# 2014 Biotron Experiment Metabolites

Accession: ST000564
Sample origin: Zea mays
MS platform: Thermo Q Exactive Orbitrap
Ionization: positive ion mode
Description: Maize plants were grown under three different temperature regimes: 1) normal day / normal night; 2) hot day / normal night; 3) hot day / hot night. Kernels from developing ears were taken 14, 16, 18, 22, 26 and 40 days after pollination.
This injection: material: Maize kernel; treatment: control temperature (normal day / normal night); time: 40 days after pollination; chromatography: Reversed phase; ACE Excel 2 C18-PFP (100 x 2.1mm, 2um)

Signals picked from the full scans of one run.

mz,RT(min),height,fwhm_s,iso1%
102.5360,15.85,7.1e4,10,-
110.5221,15.86,5.2e5,9,-
81.5211,15.86,7.7e4,22,-
554.1759,15.86,1.5e5,5,49
785.5889,15.90,2.5e5,156,-
219.1747,15.91,1.3e5,6,-
132.0354,15.91,8.6e4,13,-
89.5072,15.92,4.0e5,2,-
101.0604,15.93,7.2e4,2,-
110.5221,15.95,4.8e5,21,-
235.2059,15.95,2.2e5,6,21
84.0450,15.95,1.2e5,41,-
394.3316,15.95,9.5e4,4,28
102.0344,15.96,6.2e5,7,-
90.5073,15.96,8.9e4,3,-
89.5072,15.97,4.2e5,4,-
422.2906,15.98,1.2e5,5,-
101.0606,15.98,7.1e4,1,-
405.2642,15.99,1.1e5,5,25
427.2461,16.00,2.0e5,5,26
101.0982,16.00,7.1e4,19,-
127.1121,16.00,1.3e5,5,-
89.5072,16.05,3.8e5,3,-
101.0606,16.05,9.8e4,3,-
615.4972,16.06,2.1e5,10,37
961.5875,16.06,1.1e5,9,-
956.6302,16.07,6.9e4,10,-
102.0344,16.09,5.4e5,4,-
132.0354,16.09,9.7e4,4,-
90.5073,16.11,8.1e4,4,-
101.0606,16.12,8.3e4,6,-
83.0812,16.13,1.8e5,6,-
132.0355,16.14,8.4e4,3,-
102.0344,16.15,6.2e5,7,-
83.0696,16.15,1.6e5,6,-
89.5072,16.17,3.9e5,10,-
83.0448,16.18,7.6e4,4,-
90.5073,16.18,7.6e4,2,-
83.0416,16.19,1.7e5,4,-
122.5474,16.20,3.2e5,5,-
